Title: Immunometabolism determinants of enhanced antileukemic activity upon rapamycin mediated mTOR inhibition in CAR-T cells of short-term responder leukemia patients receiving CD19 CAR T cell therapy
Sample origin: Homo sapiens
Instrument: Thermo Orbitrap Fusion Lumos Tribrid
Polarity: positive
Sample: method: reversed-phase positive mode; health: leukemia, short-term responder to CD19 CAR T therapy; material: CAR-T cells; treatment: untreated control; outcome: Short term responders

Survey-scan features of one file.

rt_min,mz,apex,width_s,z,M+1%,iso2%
14.32,637.469,1.2e6,13,-,-,-
14.32,659.482,1.1e6,11,-,-,-
14.32,355.070,4.7e5,11,-,-,-
14.32,446.348,3.1e5,4,-,-,-
14.33,111.522,7.3e5,12,-,-,-
14.33,393.263,5.2e5,47,-,-,-
14.33,823.567,4.4e5,4,-,-,-
14.33,339.271,4.4e5,29,-,-,-
14.33,455.264,4.1e5,30,-,-,-
14.33,391.284,4.0e5,6,-,-,-
14.33,439.194,3.7e5,4,-,-,-
14.34,357.300,4.4e5,7,-,-,-
14.34,214.217,4.1e5,3,-,-,-
14.34,281.211,4.1e5,17,-,-,-
14.34,376.196,4.0e5,19,-,-,-
14.34,535.272,3.4e5,5,-,-,-
14.34,297.206,3.1e5,3,-,-,-
14.35,207.101,6.0e5,8,-,-,-
14.35,298.274,5.3e5,4,-,-,-
14.35,255.232,4.5e5,12,-,-,-
14.35,290.197,4.3e5,9,-,-,-
14.35,263.237,4.0e5,3,-,-,-
14.35,105.954,4.0e5,5,-,-,-
14.35,155.070,3.9e5,27,-,-,-
14.35,539.321,3.4e5,6,-,-,-
14.36,163.075,1.2e6,8,-,-,-
14.36,637.970,9.3e5,9,2,39,-
14.36,394.329,8.1e5,4,-,-,-
14.36,504.311,7.6e5,6,-,-,-
14.36,377.267,7.4e5,21,-,-,-
14.36,372.311,6.7e5,14,-,-,-
14.36,433.293,6.2e5,11,-,-,-
14.36,505.314,5.2e5,5,-,-,-
14.36,848.630,5.1e5,5,-,-,-
14.36,169.122,3.9e5,133,-,-,-
14.36,475.215,3.9e5,13,-,-,-
14.36,449.326,3.7e5,11,-,-,-
14.36,395.243,3.5e5,24,-,-,-
14.37,372.347,1.6e6,5,1,28,-
14.37,354.337,1.1e6,4,-,-,-
14.37,389.269,9.7e5,5,-,-,-
14.37,137.132,6.8e5,74,-,-,-
14.37,462.270,4.7e5,22,-,-,-
14.37,427.269,4.6e5,103,-,-,-
14.37,336.326,4.6e5,3,-,-,-
14.37,153.127,3.3e5,11,-,-,-
14.38,803.598,7.3e5,67,-,-,-
14.38,123.964,6.0e5,15,-,-,-
14.38,790.559,5.4e5,27,-,-,-
14.38,223.064,5.3e5,8,-,-,-
14.38,702.563,4.6e5,61,-,-,-
14.38,100.013,4.2e5,5,-,-,-
14.38,502.374,3.9e5,10,-,-,-
14.38,101.509,3.6e5,9,-,-,-
14.38,347.294,3.5e5,7,-,-,-
14.38,359.206,3.2e5,3,-,-,-
14.39,447.099,5.4e5,11,-,-,-
14.39,497.236,4.8e5,148,-,-,-
14.39,437.254,4.6e5,12,-,-,-
14.39,571.310,4.2e5,8,-,-,-
14.39,395.168,4.1e5,9,-,-,-
14.39,555.315,4.0e5,4,-,-,-
14.39,507.330,3.7e5,14,-,-,-
14.40,615.455,1.4e6,12,2,85,-
14.40,309.279,9.4e5,9,-,-,-
14.40,291.269,6.9e5,5,-,-,-
14.40,789.612,4.6e5,21,-,-,-
14.40,480.281,4.1e5,5,-,-,-
14.40,445.241,3.5e5,12,-,-,-
14.40,305.248,3.2e5,10,-,-,-
14.40,316.248,3.0e5,3,-,-,-
14.41,277.180,9.0e5,5,-,-,-
14.41,539.283,5.1e5,26,-,-,-
14.41,485.236,4.8e5,66,-,-,-
14.41,465.247,4.2e5,3,-,-,-
14.41,423.310,3.8e5,11,-,-,-
14.42,544.340,1.5e6,6,-,-,-
14.42,400.342,3.9e5,9,-,-,-
14.42,207.018,3.5e5,8,-,-,-
14.42,788.672,3.3e5,4,-,-,-
14.42,327.253,3.2e5,7,-,-,-
14.42,432.296,3.1e5,10,-,-,-
14.42,122.099,5.7e5,15,-,-,-
14.42,439.270,5.2e5,41,-,-,-
14.42,258.170,4.0e5,18,-,-,-
14.42,504.281,3.8e5,4,-,-,-
14.42,597.325,3.5e5,5,-,-,-
14.42,421.294,3.3e5,19,-,-,-
14.42,194.118,3.3e5,6,-,-,-
14.43,799.568,2.1e6,68,-,-,-
14.43,368.425,2.0e6,5,1,39,-
14.43,734.569,7.8e5,45,-,-,-
14.43,122.101,7.3e5,5,-,-,-
14.43,559.309,5.5e5,32,-,-,-
14.43,311.258,4.6e5,21,-,-,-
14.43,650.407,3.5e5,9,-,-,-
14.43,403.232,3.3e5,6,-,-,-
14.44,355.285,1.7e6,15,1,23,-
14.44,593.442,1.4e6,12,-,-,-
14.44,469.241,6.1e5,102,-,-,-
